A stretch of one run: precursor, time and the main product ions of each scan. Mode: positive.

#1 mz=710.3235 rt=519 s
large, 30-100%: 91.0578; 103.0757; 285.0094; 309.2784; 355.0696; 356.0701 | medium, 10-30%: 89.0602; 147.1014; 286.0097; 310.2817; 357.0678; 373.0801 | small, 0-10%: 83.0861; 104.0789; 133.0859; 147.0471; 268.9778; 287.0077; 303.0198; 374.0806

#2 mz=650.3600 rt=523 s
large, 30-100%: 103.0758 | medium, 10-30%: 89.0602; 91.0579; 147.1015; 225.0427; 237.0791; 309.2786 | small, 0-10%: 95.0164; 104.0791; 133.0859; 147.0474; 155.0701; 181.0709; 191.0762; 195.0502; 207.0864; 226.0470; 227.0252; 255.0894; 281.1055; 281.2475; 285.0096; 310.2818; 355.0699; 356.0700

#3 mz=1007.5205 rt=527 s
large, 30-100%: 103.0757; 1007.5074 | medium, 10-30%: 89.0602; 147.1015 | small, 0-10%: 87.0455; 91.0587; 95.0165; 104.0803; 133.0876; 147.0471; 155.0722; 191.0757; 225.0433; 299.0663

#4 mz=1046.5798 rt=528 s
large, 30-100%: 103.0757 | medium, 10-30%: 147.1015; 299.0616 | small, 0-10%: 87.0446; 89.0602; 95.0164; 104.0791; 133.0877; 147.0473; 181.0710; 225.0425; 237.0830

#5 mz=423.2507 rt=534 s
large, 30-100%: 116.9722; 158.9951; 173.0108; 174.9902; 177.0080; 189.0057; 203.0211; 359.2087; 377.2199 | medium, 10-30%: 103.0769; 116.9847; 131.0002; 143.0020; 145.0158; 157.0177; 167.0389; 170.9948; 175.0077; 176.9881; 179.0008; 181.0547; 185.0108; 187.0289; 191.0038; 191.0238; 195.0678; 199.0262; 213.0451; 237.1143; 341.1986; 358.2122; 360.2125; 361.2044; 378.2224; 379.2155; 395.2303

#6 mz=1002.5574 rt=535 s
large, 30-100%: 103.0757 | medium, 10-30%: 147.1016; 299.0615 | small, 0-10%: 87.0447; 89.0602; 91.0588; 95.0164; 104.0803; 133.0877; 147.0492; 181.0712; 225.0427; 237.0797; 270.3155

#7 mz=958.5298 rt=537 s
large, 30-100%: 103.0757 | medium, 10-30%: 147.1015; 299.0618 | small, 0-10%: 87.0454; 89.0602; 91.0579; 95.0163; 104.0803; 133.0877; 147.0471; 167.0556; 181.0737; 225.0427; 270.3151

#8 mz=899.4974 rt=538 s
large, 30-100%: 103.0757 | medium, 10-30%: 89.0602; 147.1014 | small, 0-10%: 87.0454; 91.0579; 95.0163; 104.0791; 115.0770; 133.0860; 147.0471; 167.0577; 225.0427; 299.0618; 309.2789

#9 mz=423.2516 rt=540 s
large, 30-100%: 158.9951; 173.0107; 174.9903; 177.0081; 189.0057; 341.1989; 359.2088; 361.2047; 377.2195 | medium, 10-30%: 89.0602; 103.0758; 116.9721; 116.9861; 131.0002; 143.0002; 145.0176; 157.0158; 167.0367; 170.9953; 175.0078; 176.9882; 181.0547; 185.0108; 187.0291; 191.0040; 191.0238; 195.0676; 199.0263; 203.0211; 217.0406; 237.1144; 358.2118; 360.2120; 378.2223; 379.2167; 395.2296

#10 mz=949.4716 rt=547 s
large, 30-100%: 103.0758; 949.4662 | medium, 10-30%: 89.0611; 147.1015 | small, 0-10%: 87.0455; 91.0588; 95.0163; 104.0803; 117.0926; 133.0877; 147.0492; 195.0535; 225.0460; 270.3158

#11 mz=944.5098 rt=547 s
large, 30-100%: 103.0757 | medium, 10-30%: 89.0602; 147.1015; 167.0554; 299.0613 | small, 0-10%: 87.0446; 91.0578; 95.0164; 104.0790; 115.0755; 117.0911; 133.0859; 147.0471; 149.0447; 159.1016; 191.0734; 225.0428; 300.0620; 369.1216

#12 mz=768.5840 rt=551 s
large, 30-100%: 103.0758 | medium, 10-30%: 89.0602; 147.1015 | small, 0-10%: 87.0446; 95.0163; 104.0802; 117.0913; 133.0860; 147.0472

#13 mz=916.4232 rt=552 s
large, 30-100%: 91.0579; 103.0757; 359.0280; 429.0886 | medium, 10-30%: 89.0602; 147.1015; 167.0553; 360.0284; 430.0894 | small, 0-10%: 87.0446; 95.0163; 104.0790; 133.0859; 147.0473; 149.0447; 225.0426; 270.3158; 299.0612; 341.0172; 342.9966; 361.0260; 431.0858; 447.0998; 447.3448

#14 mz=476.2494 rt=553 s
large, 30-100%: 155.0702; 200.2404; 433.2060 | medium, 10-30%: 111.0455; 173.0833; 217.1107; 291.1186; 347.1838; 389.1877; 434.2100 | small, 0-10%: 81.0711; 90.9778; 103.0768; 127.0764; 156.0751; 201.2426; 403.2440; 431.3573

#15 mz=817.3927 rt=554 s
large, 30-100%: 103.0757; 817.3883 | medium, 10-30%: 89.0602; 147.1015 | small, 0-10%: 87.0446; 91.0579; 95.0163; 104.0790; 133.0860; 145.0679; 147.0472; 167.0553; 225.0422; 299.0618; 535.3098

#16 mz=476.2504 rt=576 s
large, 30-100%: 155.0703; 200.2373; 433.2074 | medium, 10-30%: 111.0456; 173.0811; 201.2411; 217.1071; 389.1880; 434.2101 | small, 0-10%: 129.0561; 156.0759; 345.1595

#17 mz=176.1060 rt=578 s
large, 30-100%: 82.0531; 134.0714; 135.0792; 176.1061 | medium, 10-30%: 94.0531; 95.0609; 135.0669; 136.0862 | small, 0-10%: 81.0453; 83.0606; 93.0453; 97.0766; 107.0608; 108.0563; 108.0685; 109.0768; 110.0716; 120.0559; 122.0715; 136.0743; 137.0821; 137.0946; 148.0865; 149.0824; 153.0897; 161.0820

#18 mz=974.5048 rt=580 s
large, 30-100%: 103.0757 | medium, 10-30%: 89.0602; 147.0471; 147.1016; 239.0949; 299.0614 | small, 0-10%: 87.0445; 91.0579; 95.0163; 104.0802; 115.0770; 117.0912; 133.0861; 159.1015; 167.0555; 191.0733; 225.0429; 237.0789

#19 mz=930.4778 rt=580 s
large, 30-100%: 103.0758 | medium, 10-30%: 147.1015; 239.0948 | small, 0-10%: 87.0446; 89.0602; 91.0579; 95.0165; 104.0803; 115.0755; 117.0926; 133.0860; 147.0472; 167.0555; 191.0737; 225.0429; 237.0789; 270.3153; 285.0101; 299.0614

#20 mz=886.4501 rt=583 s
large, 30-100%: 103.0758 | medium, 10-30%: 147.0472; 147.1015; 239.0950; 299.0617 | small, 0-10%: 87.0445; 89.0602; 91.0579; 95.0164; 104.0790; 115.0757; 133.0859; 167.0555; 191.0733; 195.0502; 225.0426; 237.0791

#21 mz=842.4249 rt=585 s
large, 30-100%: 103.0757 | medium, 10-30%: 147.1015; 239.0949 | small, 0-10%: 87.0446; 89.0602; 91.0578; 95.0163; 104.0790; 115.0755; 133.0876; 147.0471; 167.0554; 191.0733; 225.0429; 237.0790; 299.0614

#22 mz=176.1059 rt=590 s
large, 30-100%: 82.0531; 134.0714; 135.0792; 176.1058 | medium, 10-30%: 94.0531; 95.0609; 136.0857 | small, 0-10%: 83.0610; 93.0452; 96.0691; 97.0765; 108.0565; 108.0685; 109.0767; 110.0717; 120.0558; 122.0715; 136.0741; 137.0821; 148.0869; 149.0822; 153.0896; 161.0821

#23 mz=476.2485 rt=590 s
large, 30-100%: 155.0702; 200.2371; 433.2067 | medium, 10-30%: 111.0456; 173.0813; 201.2409; 217.1067; 434.2102 | small, 0-10%: 83.0508; 85.0772; 98.9852; 156.0748; 389.1884

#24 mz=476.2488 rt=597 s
large, 30-100%: 155.0703; 200.2372; 433.2068 | medium, 10-30%: 111.0457; 173.0809; 201.2407; 217.1106; 389.1801; 434.2106 | small, 0-10%: 85.0773; 156.0760

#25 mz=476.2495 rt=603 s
large, 30-100%: 155.0704; 200.2372; 433.2062 | medium, 10-30%: 173.0807; 201.2404; 434.2090 | small, 0-10%: 111.0454; 156.0758; 217.1109; 389.1866

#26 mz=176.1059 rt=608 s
large, 30-100%: 82.0531; 134.0713; 135.0791; 176.1058 | medium, 10-30%: 94.0530; 95.0608; 108.0685; 135.0670; 136.0863; 161.0820 | small, 0-10%: 81.0453; 83.0610; 93.0452; 96.0690; 97.0764; 107.0608; 108.0564; 109.0766; 110.0717; 120.0558; 122.0714; 136.0742; 137.0822; 148.0867; 149.0823; 150.1023; 153.0896

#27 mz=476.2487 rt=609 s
large, 30-100%: 155.0701; 200.2371; 433.2064 | medium, 10-30%: 173.0810; 201.2408; 217.1069; 434.2096 | small, 0-10%: 85.0772; 156.0746; 389.1891

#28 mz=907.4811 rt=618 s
large, 30-100%: 103.0757 | medium, 10-30%: 89.0602; 147.1016; 270.3149 | small, 0-10%: 87.0454; 91.0579; 95.0173; 104.0791; 117.0928; 133.0878; 147.0490; 167.0575; 195.0531; 225.0428; 299.0619; 359.0344

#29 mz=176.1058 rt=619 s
large, 30-100%: 82.0531; 134.0713; 135.0792; 176.1058 | medium, 10-30%: 94.0530; 95.0609; 136.0861 | small, 0-10%: 81.0453; 83.0610; 93.0453; 96.0689; 97.0765; 107.0607; 108.0565; 108.0685; 109.0767; 110.0717; 120.0558; 122.0715; 136.0742; 137.0823; 137.0946; 148.0869; 149.0824; 150.1024; 153.0895; 161.0821

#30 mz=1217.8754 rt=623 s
large, 30-100%: 103.0757 | medium, 10-30%: 89.0603; 147.1035; 269.2513 | small, 0-10%: 95.0172; 104.0797; 147.0488; 225.0451; 255.2336; 299.0650

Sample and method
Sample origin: Homo sapiens
MS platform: Q Exactive
Study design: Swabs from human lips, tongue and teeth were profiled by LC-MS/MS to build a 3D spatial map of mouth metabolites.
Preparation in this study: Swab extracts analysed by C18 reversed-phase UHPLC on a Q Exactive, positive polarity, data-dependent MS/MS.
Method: C18 RP-UHPLC, Q Exactive, positive mode
Material: mouth swab
Dataset: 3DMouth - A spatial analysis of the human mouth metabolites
